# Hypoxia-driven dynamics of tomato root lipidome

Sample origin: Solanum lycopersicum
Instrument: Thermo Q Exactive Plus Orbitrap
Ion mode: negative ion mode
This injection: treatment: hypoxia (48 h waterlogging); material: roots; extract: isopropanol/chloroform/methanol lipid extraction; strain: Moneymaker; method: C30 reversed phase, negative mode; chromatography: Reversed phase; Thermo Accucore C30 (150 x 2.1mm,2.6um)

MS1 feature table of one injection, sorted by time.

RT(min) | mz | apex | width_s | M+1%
37.84 | 113.0230 | 3.4e5 | 21 | -
37.87 | 112.9804 | 3.2e5 | 47 | -
37.90 | 225.8969 | 5.4e4 | 172 | -
37.93 | 112.9974 | 7.8e4 | 18 | -
38.01 | 113.0241 | 2.5e5 | 18 | -
38.06 | 112.9452 | 2.9e5 | 26 | -
38.06 | 112.9977 | 8.0e4 | 15 | -
38.09 | 138.0184 | 4.4e5 | 26 | -
38.09 | 112.9806 | 3.2e5 | 34 | -
38.17 | 158.8920 | 1.1e5 | 18 | -
38.19 | 113.0227 | 4.0e5 | 16 | -
38.33 | 187.9410 | 1.4e5 | 8 | -
38.33 | 229.9368 | 7.3e4 | 35 | -
38.36 | 597.1886 | 3.0e5 | 377 | -
38.36 | 249.9779 | 2.7e5 | 504 | -
38.36 | 198.9410 | 2.1e5 | 386 | -
38.38 | 238.9319 | 4.3e5 | 131 | -
38.38 | 204.9397 | 4.3e5 | 311 | -
38.38 | 232.9296 | 3.5e5 | 60 | -
38.38 | 235.9307 | 3.2e5 | 13 | -
38.38 | 112.9454 | 2.9e5 | 15 | -
38.38 | 202.9390 | 2.8e5 | 319 | -
38.38 | 201.9401 | 2.4e5 | 343 | -
38.38 | 158.8920 | 1.6e5 | 13 | -
38.38 | 203.9403 | 1.6e5 | 73 | -
38.38 | 206.9418 | 1.5e5 | 253 | -
38.38 | 102.9553 | 9.3e4 | 356 | -
38.38 | 583.1364 | 9.0e4 | 6 | -
38.38 | 100.9447 | 8.2e4 | 57 | -
38.38 | 303.9135 | 7.7e4 | 10 | -
38.38 | 306.9192 | 7.6e4 | 16 | -
38.38 | 371.9013 | 5.3e4 | 10 | -
38.38 | 176.8867 | 5.3e4 | 19 | -
38.41 | 133.9222 | 3.1e5 | 5 | -
38.41 | 452.9227 | 2.4e5 | 5 | -
38.41 | 332.9219 | 1.7e5 | 5 | -
38.41 | 196.9462 | 1.5e5 | 6 | -
38.41 | 127.0363 | 1.4e5 | 8 | -
38.41 | 400.9091 | 1.4e5 | 5 | -
38.41 | 520.9099 | 1.3e5 | 6 | -
38.41 | 157.0108 | 8.4e4 | 11 | -
38.41 | 396.8911 | 8.0e4 | 8 | -
38.41 | 130.9564 | 7.5e4 | 8 | -
38.41 | 226.9625 | 5.9e4 | 22 | -
38.44 | 261.9141 | 3.8e5 | 11 | -
38.44 | 130.9276 | 3.3e5 | 6 | -
38.44 | 260.9162 | 2.8e5 | 11 | -
38.44 | 195.9914 | 2.5e5 | 8 | -
38.44 | 125.9275 | 2.1e5 | 8 | -
38.44 | 157.8999 | 2.0e5 | 10 | -
38.44 | 134.9204 | 1.7e5 | 6 | -
38.44 | 329.9015 | 1.2e5 | 8 | -
38.44 | 328.9038 | 1.1e5 | 6 | -
38.44 | 262.9116 | 9.4e4 | 11 | -
38.44 | 397.8887 | 8.5e4 | 6 | -
38.46 | 159.8928 | 4.4e5 | 21 | -
38.46 | 280.8982 | 1.5e5 | 6 | -
38.46 | 158.8850 | 1.0e5 | 11 | -
38.46 | 328.8103 | 9.5e4 | 6 | -
38.46 | 178.8874 | 8.3e4 | 24 | -
38.46 | 143.8978 | 6.8e4 | 21 | -
38.46 | 159.8838 | 5.9e4 | 26 | -
38.49 | 187.8879 | 5.2e5 | 18 | -
38.49 | 184.8889 | 4.9e5 | 18 | -
38.49 | 160.8916 | 4.6e5 | 22 | -
38.49 | 156.8937 | 3.9e5 | 32 | -
38.49 | 228.9054 | 3.8e5 | 11 | -
38.49 | 186.8872 | 3.8e5 | 18 | -
38.49 | 189.8882 | 3.5e5 | 19 | -
38.49 | 192.8896 | 3.1e5 | 16 | -
38.49 | 144.0654 | 3.1e5 | 16 | -
38.49 | 312.8362 | 2.9e5 | 6 | -
38.49 | 161.8929 | 2.8e5 | 11 | -
38.49 | 164.8944 | 2.1e5 | 29 | -
38.49 | 115.9149 | 2.1e5 | 27 | -
38.49 | 113.0229 | 2.0e5 | 8 | -
38.49 | 176.9124 | 1.9e5 | 14 | -
38.49 | 160.9900 | 1.5e5 | 16 | -
38.49 | 161.9175 | 1.3e5 | 24 | -
38.49 | 115.9405 | 1.1e5 | 16 | -
38.49 | 161.8845 | 1.1e5 | 22 | -
38.49 | 146.8973 | 1.0e5 | 16 | -
38.49 | 193.0273 | 1.0e5 | 16 | -
38.49 | 140.8987 | 7.9e4 | 24 | -
38.49 | 192.8819 | 7.2e4 | 11 | -
38.49 | 159.0381 | 7.2e4 | 11 | -
38.49 | 102.0182 | 6.3e4 | 22 | -
38.49 | 119.0336 | 6.1e4 | 38 | -
38.49 | 175.8878 | 5.5e4 | 24 | -
38.49 | 172.8888 | 5.3e4 | 24 | -
38.49 | 148.8994 | 5.3e4 | 13 | -
38.49 | 155.8858 | 5.0e4 | 30 | -
38.52 | 330.8569 | 5.1e5 | 13 | 15
38.52 | 335.8560 | 4.6e5 | 11 | -
38.52 | 417.8756 | 4.4e5 | 11 | -
38.52 | 242.9056 | 3.4e5 | 13 | -
38.52 | 236.0825 | 3.1e5 | 16 | 13
38.52 | 235.0847 | 2.8e5 | 14 | -
38.52 | 115.9594 | 1.8e5 | 11 | -
38.52 | 106.9170 | 1.7e5 | 35 | -
38.52 | 244.8230 | 1.5e5 | 8 | -
38.52 | 116.9678 | 1.5e5 | 32 | -
38.52 | 246.8234 | 1.5e5 | 13 | -
38.52 | 116.9229 | 1.4e5 | 18 | -
38.52 | 144.9161 | 1.4e5 | 30 | -
38.52 | 116.9307 | 1.3e5 | 29 | -
38.52 | 144.9784 | 1.2e5 | 30 | -
38.52 | 243.8239 | 1.1e5 | 11 | -
38.52 | 272.9012 | 9.3e4 | 8 | -
38.52 | 158.9674 | 8.8e4 | 6 | -
38.52 | 243.9058 | 8.4e4 | 11 | -
38.52 | 222.0304 | 8.0e4 | 16 | -
38.52 | 245.8240 | 7.8e4 | 9 | -
38.52 | 144.8966 | 7.4e4 | 14 | -
38.52 | 295.0064 | 7.1e4 | 14 | -
38.52 | 194.8825 | 6.8e4 | 33 | -
38.52 | 132.9715 | 6.7e4 | 32 | -
38.52 | 100.9286 | 6.6e4 | 87 | -
38.52 | 161.9126 | 6.5e4 | 8 | -
38.52 | 112.9461 | 5.9e4 | 37 | -
38.52 | 147.0651 | 5.2e4 | 35 | -
38.55 | 158.9770 | 4.3e5 | 30 | -
38.55 | 117.9236 | 2.5e5 | 18 | -
38.55 | 228.8534 | 2.4e5 | 16 | -
38.55 | 116.9237 | 1.6e5 | 30 | -
38.55 | 275.8955 | 1.5e5 | 11 | -
38.55 | 116.8857 | 1.4e5 | 14 | -
38.55 | 237.0803 | 1.1e5 | 16 | -
38.55 | 150.9152 | 9.3e4 | 17 | -
38.55 | 210.8479 | 7.8e4 | 9 | -
38.55 | 132.9792 | 7.8e4 | 37 | -
38.55 | 158.9814 | 7.6e4 | 14 | -
38.55 | 242.8231 | 7.1e4 | 13 | -
38.55 | 248.8256 | 6.8e4 | 8 | -
38.55 | 158.9092 | 6.6e4 | 18 | -
38.55 | 158.9229 | 6.2e4 | 19 | -
38.55 | 209.8492 | 5.3e4 | 6 | -
38.55 | 231.0870 | 5.1e4 | 42 | -
38.57 | 130.9277 | 4.9e5 | 46 | -
38.57 | 131.9144 | 4.9e5 | 41 | 13
38.57 | 115.9232 | 2.0e5 | 27 | -
38.57 | 115.8783 | 1.7e5 | 46 | -
38.57 | 144.9282 | 1.2e5 | 27 | -
38.57 | 144.8649 | 1.1e5 | 46 | -
38.57 | 306.9063 | 7.1e4 | 16 | -
38.57 | 116.9213 | 7.0e4 | 24 | -
38.57 | 196.8846 | 6.4e4 | 22 | -
38.57 | 119.9332 | 5.6e4 | 14 | -
38.57 | 191.8829 | 5.6e4 | 16 | -
38.60 | 128.9272 | 1.8e5 | 53 | -
38.60 | 150.8884 | 9.3e4 | 19 | -
38.60 | 195.0327 | 8.7e4 | 22 | -
38.60 | 159.0395 | 8.2e4 | 30 | -
38.60 | 101.9286 | 5.3e4 | 30 | -
38.62 | 193.0376 | 1.6e5 | 25 | -
38.62 | 193.9307 | 1.6e5 | 65 | 23
38.62 | 116.9690 | 1.1e5 | 25 | -
38.62 | 199.8824 | 8.8e4 | 33 | -
38.65 | 203.9361 | 5.1e4 | 25 | -
38.68 | 116.8870 | 9.0e4 | 16 | -
38.68 | 112.9977 | 8.8e4 | 70 | -
38.70 | 115.9600 | 1.7e5 | 29 | 11
38.70 | 135.8936 | 1.1e5 | 67 | -
38.70 | 144.9270 | 7.9e4 | 18 | -
38.73 | 362.8754 | 1.5e5 | 54 | 38
38.76 | 198.8846 | 5.0e4 | 33 | -
38.99 | 115.8796 | 1.4e5 | 17 | -
39.05 | 144.9800 | 8.6e4 | 17 | -
39.05 | 144.8667 | 8.3e4 | 17 | -
39.07 | 115.9236 | 1.8e5 | 73 | -
39.07 | 144.9276 | 1.1e5 | 56 | -
39.07 | 132.9274 | 6.4e4 | 25 | -
39.13 | 144.9167 | 1.1e5 | 43 | -
39.13 | 323.8846 | 7.8e4 | 68 | -
39.21 | 158.9675 | 5.9e4 | 19 | -
39.23 | 189.9307 | 5.3e4 | 60 | -
39.26 | 116.9236 | 1.2e5 | 22 | -
39.26 | 204.8819 | 6.2e4 | 59 | -
39.29 | 115.0387 | 1.0e5 | 62 | -
39.29 | 154.9731 | 6.0e4 | 86 | -
39.37 | 201.1125 | 2.3e5 | 6 | -
39.37 | 116.0340 | 1.6e5 | 9 | -
39.37 | 261.1343 | 1.1e5 | 6 | -
39.37 | 247.1185 | 7.8e4 | 6 | -
39.37 | 215.1283 | 6.6e4 | 9 | -
39.37 | 126.0184 | 6.0e4 | 19 | -
39.42 | 130.9277 | 4.0e5 | 41 | -
39.42 | 127.0388 | 1.0e5 | 28 | -
39.47 | 115.9150 | 1.4e5 | 54 | -
39.47 | 158.9674 | 5.7e4 | 16 | -
39.50 | 100.9245 | 4.2e5 | 8 | -
39.50 | 132.9169 | 5.4e4 | 32 | -
39.52 | 158.9820 | 5.7e4 | 17 | -
39.58 | 144.9303 | 5.3e4 | 27 | -
39.60 | 160.8916 | 1.1e5 | 72 | -
39.63 | 115.9605 | 1.4e5 | 11 | -
39.63 | 115.8794 | 1.4e5 | 6 | -
39.63 | 193.9306 | 1.0e5 | 13 | -
39.63 | 144.8665 | 9.1e4 | 6 | -
39.65 | 144.9282 | 1.2e5 | 44 | -
